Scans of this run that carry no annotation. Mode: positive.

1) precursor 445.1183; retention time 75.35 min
strong (>30%): 429.089
medium (5-30%): 219.098 284.347 301.185 353.297 401.145 427.368
weak (<5%): 181.128 260.181 340.981 384.254 387.287 389.208 415.353

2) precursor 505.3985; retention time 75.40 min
strong (>30%): 445.222 487.460
medium (5-30%): 219.033 251.077 417.368 447.212 463.358 470.492 477.182 478.291 488.391 497.225
weak (<5%): 372.163 461.492

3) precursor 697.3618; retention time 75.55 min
strong (>30%): 311.238 323.362 599.498 679.402 680.368
medium (5-30%): 305.291 339.918 377.679 577.735 637.520 639.536 641.440 661.572 689.093

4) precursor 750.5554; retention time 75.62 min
strong (>30%): 364.281 365.261 390.253 609.523 732.743
medium (5-30%): 361.229 366.303 385.238 386.201 387.383 690.704 707.452 731.809 733.808

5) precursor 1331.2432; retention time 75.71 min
strong (>30%): 1315.353
medium (5-30%): 1233.428 1296.400 1314.695
weak (<5%): 353.345 397.459 463.466 489.499 491.483 600.617 955.040 1008.096 1316.190 1317.691

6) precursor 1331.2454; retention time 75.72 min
strong (>30%): 1273.356 1313.450 1314.533
medium (5-30%): 395.423 415.319 571.366 595.741 605.882 694.221 829.981 1035.782 1254.443 1272.704 1291.448

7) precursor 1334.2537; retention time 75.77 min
strong (>30%): 1316.455 1317.326
medium (5-30%): 272.306 643.622 756.497 806.783 855.476 1154.357 1269.714 1274.466 1276.483 1283.267 1298.210 1302.054

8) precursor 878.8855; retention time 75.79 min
strong (>30%): 382.299 507.600 522.631 535.569 536.584 549.701 564.627 578.646 793.593 862.682
medium (5-30%): 222.035 437.796 580.601 808.005

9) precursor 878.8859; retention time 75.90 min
strong (>30%): 563.566 577.717 579.511 848.805 861.757
medium (5-30%): 184.164 353.313 437.499 549.710 679.453 820.679 822.047 842.483 861.072

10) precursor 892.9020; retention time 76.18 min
strong (>30%): 479.549 507.484 535.655 563.622 874.790
medium (5-30%): 327.046 381.371 423.298 451.526 549.502 808.682 836.810 857.591 875.803

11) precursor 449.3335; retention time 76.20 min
strong (>30%): 431.263
medium (5-30%): 141.147 142.051 289.178 290.256 291.179 309.235 361.293 387.378 389.219 407.427 432.329 433.047 440.703

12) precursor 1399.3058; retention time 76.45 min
strong (>30%): 625.640 645.837 1198.130 1225.819 1300.041 1344.217 1351.280 1369.711 1370.684 1380.702 1381.641 1382.464
medium (5-30%): 435.389 1332.273

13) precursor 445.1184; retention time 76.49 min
strong (>30%): 427.200 429.134
medium (5-30%): 181.111 193.058 270.177 285.038 305.187 307.313 353.363 371.214 401.404 408.780 428.139 436.910

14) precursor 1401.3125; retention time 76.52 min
strong (>30%): 1384.396
medium (5-30%): 682.682 1192.322 1365.436 1383.425 1385.366
weak (<5%): 550.440 553.645 585.579 821.910 917.938 1166.173 1245.565 1382.391

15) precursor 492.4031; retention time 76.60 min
strong (>30%): 447.402
medium (5-30%): 446.390 474.328 475.241
weak (<5%): 405.217 407.164 432.405 448.275 456.451 457.305 484.546

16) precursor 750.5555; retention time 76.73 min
strong (>30%): 364.228 365.261 390.311 609.552 732.664
medium (5-30%): 361.344 366.216 386.316 387.369 652.689 690.517 707.593 733.792 741.561

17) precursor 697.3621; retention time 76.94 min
strong (>30%): 311.313 323.309 339.974 577.681 599.535 679.699 680.444
medium (5-30%): 305.250 634.891 637.395 638.317 639.418 678.728 688.351

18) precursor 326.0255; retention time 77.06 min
strong (>30%): 265.918 267.093 308.225
medium (5-30%): 238.069 252.133 268.953 280.221 284.211 289.321 309.133
weak (<5%): 182.179 183.135 210.104 268.097

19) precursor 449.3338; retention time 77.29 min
strong (>30%): 141.027 291.163 389.230 431.300 432.159
medium (5-30%): 142.092 289.125 290.190 295.210 308.288 309.164 361.306 407.332 433.307

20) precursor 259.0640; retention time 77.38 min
strong (>30%): 213.116 241.234 242.091
medium (5-30%): 121.145 123.121 135.128 149.100 153.116 185.036 199.234 214.132 215.101 217.135 218.100

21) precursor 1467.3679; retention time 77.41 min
strong (>30%): 1451.346 1467.357
medium (5-30%): 395.462 871.653 885.135 899.664 933.923 1165.295 1241.036 1244.959 1295.345 1341.416 1369.571 1450.448

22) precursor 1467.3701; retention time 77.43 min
strong (>30%): 365.286 506.025 613.390 615.650 695.807 1194.133 1312.414 1423.427 1427.209 1434.480 1440.259 1447.895 1450.452
medium (5-30%): 1177.926

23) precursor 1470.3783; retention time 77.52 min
strong (>30%): 477.510 1382.898 1426.408 1452.570 1453.302
medium (5-30%): 438.433 553.342 777.796 876.524 966.180 1164.020 1321.723 1348.352 1415.530

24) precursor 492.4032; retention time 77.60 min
strong (>30%): 447.337
medium (5-30%): 474.450 475.341
weak (<5%): 325.209 404.377 432.382 456.410 457.409

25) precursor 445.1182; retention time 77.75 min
strong (>30%): 401.197 427.328 429.144
medium (5-30%): 281.021 311.293 312.187 313.159 353.274 371.247 385.286 386.970 403.493 409.273 418.015

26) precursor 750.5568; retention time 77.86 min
strong (>30%): 364.260 365.225 390.229 609.635 732.670
medium (5-30%): 361.186 366.287 386.294 387.305 652.528 690.270 707.494 731.886 733.678

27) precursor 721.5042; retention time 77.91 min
strong (>30%): 184.045 580.606 606.651 661.125 702.713 703.641 704.457
medium (5-30%): 519.240 525.215 593.794 595.509 623.566 663.353 676.383

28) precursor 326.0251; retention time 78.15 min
strong (>30%): 265.940 267.000 308.194
medium (5-30%): 251.108 268.144 275.308 280.166 290.127 291.210 298.320 307.242 309.181
weak (<5%): 139.048 198.130

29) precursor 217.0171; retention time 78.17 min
strong (>30%): 155.144 157.163 199.063
medium (5-30%): 147.173 161.195 173.087 200.179
weak (<5%): 83.056 130.027 158.016

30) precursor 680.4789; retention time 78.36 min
strong (>30%): 624.451 662.402 663.267 680.470
medium (5-30%): 410.321 507.739 537.497 568.482 595.343 606.358 620.641 622.541 628.425 648.472

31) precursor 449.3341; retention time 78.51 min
strong (>30%): 431.314
medium (5-30%): 141.149 142.091 290.251 291.233 308.302 309.153 361.355 389.179 391.336 405.217 421.468 432.171 433.104

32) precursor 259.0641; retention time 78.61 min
strong (>30%): 131.052 135.073 159.203 185.033 199.175 213.126 217.163 241.222 242.139
medium (5-30%): 105.132 175.211 177.074 203.047 224.253

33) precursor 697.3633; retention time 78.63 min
strong (>30%): 323.345 599.510 680.379
medium (5-30%): 311.299 312.281 339.955 577.579 609.445 637.285 639.184 678.756 679.535
weak (<5%): 305.322 592.857

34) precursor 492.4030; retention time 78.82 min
strong (>30%): 447.288
medium (5-30%): 432.359 434.306 447.901 474.463 475.365
weak (<5%): 264.170 270.248 285.173 289.232 404.181 456.509 457.312 464.264

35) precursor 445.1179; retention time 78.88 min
strong (>30%): 427.262 429.101
medium (5-30%): 195.143 255.080 271.185 288.292 319.846 360.034 371.306 387.247 403.338 409.128 428.306 430.003

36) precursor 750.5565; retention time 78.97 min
strong (>30%): 361.227 364.265 365.287 390.243 609.488 732.587
medium (5-30%): 366.191 386.424 387.333 392.472 652.632 692.933 707.497 733.566

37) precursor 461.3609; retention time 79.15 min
strong (>30%): 141.149 155.191 289.149 303.169 405.070 443.379 444.234 461.362
medium (5-30%): 99.136 255.230 307.189 321.085 387.416 403.154

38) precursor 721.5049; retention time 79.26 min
strong (>30%): 184.096 580.559 623.555 635.544 661.510 663.395 703.622
medium (5-30%): 381.320 477.425 601.664 606.563 675.996 676.791 685.314

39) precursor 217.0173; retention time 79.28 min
strong (>30%): 155.140 157.039 173.168 199.078 200.086
medium (5-30%): 129.049 147.174 161.173 171.141 175.127 175.966 179.183 189.069
weak (<5%): 157.856

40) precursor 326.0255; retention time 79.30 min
strong (>30%): 265.911 267.083 308.250
medium (5-30%): 283.762 291.235 307.300
weak (<5%): 136.101 151.057 171.073 234.117 241.127 243.009 268.107 309.148

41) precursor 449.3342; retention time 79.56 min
strong (>30%): 106.854 109.101 149.023 176.835 213.187 221.229 226.737 312.814 331.760 361.220

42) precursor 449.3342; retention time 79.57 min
strong (>30%): 290.250 361.323 389.188 431.330
medium (5-30%): 141.132 142.111 277.163 291.220 309.226 335.295 391.045 403.409 432.510 433.219

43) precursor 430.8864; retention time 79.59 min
strong (>30%): 318.900 320.880
medium (5-30%): 208.906 343.124
weak (<5%): 210.897 311.226 412.675 413.367

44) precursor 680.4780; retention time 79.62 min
strong (>30%): 620.424 624.374 662.461 663.343
medium (5-30%): 333.096 506.417 568.429 575.051 595.423 608.474 616.983 622.081 623.537 644.582

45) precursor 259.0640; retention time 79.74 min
strong (>30%): 199.166 213.174 217.160 241.140
medium (5-30%): 157.024 161.118 177.060 181.171 185.207 203.117 230.190 231.258 240.221 242.144

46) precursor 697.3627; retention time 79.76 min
strong (>30%): 323.281 599.495 680.490
medium (5-30%): 305.337 311.239 339.978 573.494 577.513 609.172 625.434 637.106 639.264 678.672 679.601

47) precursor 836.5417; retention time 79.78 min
strong (>30%): 651.632
medium (5-30%): 184.070 373.208 487.287 508.390 552.390 695.526 738.654 749.576 777.752 793.713 819.179
weak (<5%): 357.020 509.304

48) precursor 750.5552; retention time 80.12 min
strong (>30%): 361.191 364.294 365.267 390.273 609.452 707.585 732.646 750.558
medium (5-30%): 366.327 386.320 387.376 652.589 732.019 733.654

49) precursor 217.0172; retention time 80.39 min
strong (>30%): 155.072 157.093 199.183
medium (5-30%): 111.069 115.141 119.091 129.073 147.135 156.010 158.088 173.150 175.131 175.954 200.243

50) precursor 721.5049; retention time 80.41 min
strong (>30%): 580.519 606.750 623.567 661.560 686.333 703.475 704.567 712.826
medium (5-30%): 183.990 578.527 633.214 635.708 636.651 690.871

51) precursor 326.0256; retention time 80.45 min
strong (>30%): 265.999 267.016
medium (5-30%): 241.062 283.213 284.185 289.344 298.320 307.234 308.243 309.187 316.960
weak (<5%): 224.256 268.119 302.767

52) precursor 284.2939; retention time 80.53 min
strong (>30%): 248.293 266.194 267.253
medium (5-30%): 153.147 154.031 156.206 163.153 199.189 224.240 226.193 249.261 265.267
weak (<5%): 150.110 238.062

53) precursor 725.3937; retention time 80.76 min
strong (>30%): 627.577
medium (5-30%): 333.367 351.254 364.235 365.335 605.648 626.614 665.264 681.591 682.636 706.865 707.533 708.450
weak (<5%): 601.545

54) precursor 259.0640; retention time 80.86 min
strong (>30%): 213.113 231.222 241.197
medium (5-30%): 90.083 135.110 149.124 156.919 175.149 199.154 216.160 217.047 229.057 240.304 242.196

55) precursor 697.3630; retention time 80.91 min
strong (>30%): 323.380 599.513 680.175
medium (5-30%): 305.377 311.378 340.029 577.615 637.416 639.053 678.862
weak (<5%): 312.342 573.572 612.482 654.650

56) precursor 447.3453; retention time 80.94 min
strong (>30%): 141.113 289.093
medium (5-30%): 85.115 149.049 307.229 429.329
weak (<5%): 287.892 303.195 335.213 363.208 387.310 403.341 430.369 431.174

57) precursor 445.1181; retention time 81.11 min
strong (>30%): 429.034
medium (5-30%): 181.031 301.197 341.156 357.206 371.227 384.211 385.402 413.166 417.348 426.386 427.321 428.077 435.932

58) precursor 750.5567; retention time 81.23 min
strong (>30%): 364.216 390.231 609.547 707.530 732.628
medium (5-30%): 361.266 365.243 366.237 385.304 386.362 387.289 652.630 690.463 692.667

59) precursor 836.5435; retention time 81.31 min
strong (>30%): 651.578
medium (5-30%): 184.087 508.359 552.381 749.583 777.670 793.765 818.644 819.724
weak (<5%): 367.272 373.236 487.146 653.759 776.636

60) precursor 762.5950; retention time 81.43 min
strong (>30%): 183.999
medium (5-30%): 185.035 378.306 577.631 621.545 663.578 719.525 744.778 745.770
weak (<5%): 506.339 507.252 524.388 677.447 702.078

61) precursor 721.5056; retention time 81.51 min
strong (>30%): 184.066 547.363 580.670 623.362 633.462 661.539 677.329 702.916 703.665 704.719
medium (5-30%): 521.603 578.039 607.363 639.391

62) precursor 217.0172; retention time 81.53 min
strong (>30%): 157.100 173.080 199.047
medium (5-30%): 115.003 129.125 143.020 147.104 155.070 161.096 175.100 176.043 181.121 189.048
weak (<5%): 133.055

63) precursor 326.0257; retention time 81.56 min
strong (>30%): 224.978 266.005 266.989
medium (5-30%): 223.977 233.036
weak (<5%): 153.070 222.992 251.046

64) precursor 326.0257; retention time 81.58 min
strong (>30%): 265.914 267.011 308.205
medium (5-30%): 163.053 238.059 241.162 268.098 280.219 281.167 283.203 284.157 289.277 307.309 309.200

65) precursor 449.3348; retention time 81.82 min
strong (>30%): 431.321 449.338
medium (5-30%): 141.989 267.201 290.146 291.147 361.240 389.272 391.191 392.258 413.381 432.306 433.063
weak (<5%): 390.397

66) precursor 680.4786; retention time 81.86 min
strong (>30%): 624.375 662.489 663.410
medium (5-30%): 357.161 492.354 513.199 520.484 568.311 594.898 598.400 608.380 619.985 622.181 636.797

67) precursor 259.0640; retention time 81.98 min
strong (>30%): 90.128 185.145 199.088 213.145 217.106 230.218 231.160 240.155 241.216
medium (5-30%): 121.147 133.129 157.122 161.166 242.172

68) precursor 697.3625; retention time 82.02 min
strong (>30%): 599.517
medium (5-30%): 305.331 311.273 323.242 339.971 577.688 679.632 680.359
weak (<5%): 573.579 609.481 612.132 637.335 639.279 678.681

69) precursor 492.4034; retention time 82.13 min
strong (>30%): 447.334
medium (5-30%): 270.224 404.373 432.260 434.309 446.677 474.297 475.416
weak (<5%): 386.318 407.246 410.157 410.896 433.310 457.374

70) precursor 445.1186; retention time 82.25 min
strong (>30%): 385.319 427.280 429.121
medium (5-30%): 203.183 219.085 255.192 258.918 311.171 325.346 353.277 359.966 381.440 402.294 428.128

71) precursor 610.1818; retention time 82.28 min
strong (>30%): 355.069
medium (5-30%): 149.045 221.084 239.095 281.051 283.263 285.009 299.061 400.983 415.035 418.995
weak (<5%): 167.055 266.999 344.977

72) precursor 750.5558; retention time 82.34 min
strong (>30%): 364.112 365.298 390.250 609.567 707.522 732.539
medium (5-30%): 361.193 366.274 385.294 386.337 387.409 652.435 692.794 733.360

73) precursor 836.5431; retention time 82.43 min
strong (>30%): 651.517
medium (5-30%): 508.198 530.331 552.186 553.222 738.669 749.473 776.544 777.717 818.983
weak (<5%): 629.605 653.507 748.726 793.649

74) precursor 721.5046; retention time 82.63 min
strong (>30%): 281.095 533.457 580.594 595.645 606.804 623.490 636.461 659.669 661.579 665.436 677.298 703.002 703.671
medium (5-30%): 639.257

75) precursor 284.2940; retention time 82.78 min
strong (>30%): 249.221 266.206 267.184
medium (5-30%): 164.119 184.140 214.235 223.112 228.207 242.172 248.257
weak (<5%): 114.146 137.062 168.970 199.235

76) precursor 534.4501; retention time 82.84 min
strong (>30%): 474.406 476.246 499.361 516.454 517.429
medium (5-30%): 269.180 369.697 432.763 446.315 449.259 452.350 473.677 475.164 525.617

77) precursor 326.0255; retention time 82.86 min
strong (>30%): 266.000 266.934
medium (5-30%): 252.163 264.779 268.127 284.069 290.269 294.295 307.379 308.266 309.183
weak (<5%): 139.168 269.116 289.319

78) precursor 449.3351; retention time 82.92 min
strong (>30%): 431.351 449.332
medium (5-30%): 141.069 142.100 289.102 290.172 291.181 309.195 347.245 367.246 389.345 390.350 432.253 433.196

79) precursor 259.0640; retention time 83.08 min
strong (>30%): 175.139 199.155 213.129 217.116 241.232
medium (5-30%): 135.991 156.035 157.094 174.124 177.069 186.113 211.073 216.049 242.208

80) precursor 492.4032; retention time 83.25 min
strong (>30%): 447.371 474.419
medium (5-30%): 270.162 404.293 407.004 411.076 432.300 433.141 434.306 475.353 483.538
weak (<5%): 325.320 410.070 457.322

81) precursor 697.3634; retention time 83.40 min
strong (>30%): 599.508
medium (5-30%): 311.293 312.334 323.342 340.136 409.106 573.489 577.572 615.338 636.926 638.961 678.745 679.610 680.480

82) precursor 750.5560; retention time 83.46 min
strong (>30%): 361.312 364.308 365.298 390.249 609.615 707.502 732.656
medium (5-30%): 366.323 385.188 652.554 665.425 690.270 691.746 733.558

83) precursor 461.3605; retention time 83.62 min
strong (>30%): 289.051 303.104 443.284 444.291
medium (5-30%): 141.130 155.013 181.009 255.005 373.236 375.996 387.142 401.276 403.186 405.296

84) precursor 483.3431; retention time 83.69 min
strong (>30%): 483.340
medium (5-30%): 329.142 423.348 465.267
weak (<5%): 343.198 351.171 353.260 369.221 395.226 398.173 401.171 409.242 425.217 466.504

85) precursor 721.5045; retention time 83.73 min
strong (>30%): 443.226 489.402 533.416 575.436 606.702 623.465 636.347 661.314 702.596 703.573
medium (5-30%): 580.689 675.050 691.056 704.499

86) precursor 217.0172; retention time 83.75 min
strong (>30%): 155.098 157.111 173.152 199.103
medium (5-30%): 115.122 150.196 156.032 159.172 161.097 174.979 189.211
weak (<5%): 171.089 198.229 213.109

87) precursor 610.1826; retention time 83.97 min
strong (>30%): 355.069
medium (5-30%): 149.045 221.084 239.095 281.050 283.263 285.009 299.061 400.983 415.037
weak (<5%): 167.055 267.000 344.975 418.994

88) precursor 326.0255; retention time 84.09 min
strong (>30%): 224.978 266.005 266.989
medium (5-30%): 223.977 233.036
weak (<5%): 153.069 222.993 251.047

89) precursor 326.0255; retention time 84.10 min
strong (>30%): 265.957 266.965
medium (5-30%): 238.173 241.090 268.044 281.259 283.032 284.291 290.207 294.218 298.352 307.224 308.208 309.241

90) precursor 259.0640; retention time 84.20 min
strong (>30%): 161.177 199.230 213.125 230.216 241.174 242.089
medium (5-30%): 90.093 121.088 156.931 171.021 185.046 198.143 216.960 231.132

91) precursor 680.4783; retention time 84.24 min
strong (>30%): 662.562 663.543
medium (5-30%): 551.868 568.255 576.469 591.500 595.254 595.992 598.203 619.917 620.554 623.643 624.514 636.255

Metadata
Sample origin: Mus musculus
Mass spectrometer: LTQ Orbitrap Velos
Treatment: mock (PBS)
Extract: MPLEx chloroform/methanol, lipid phase
Material: brain cortex
Method: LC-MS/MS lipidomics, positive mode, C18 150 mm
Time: 6 days
Strain: C57BL/6J
Study: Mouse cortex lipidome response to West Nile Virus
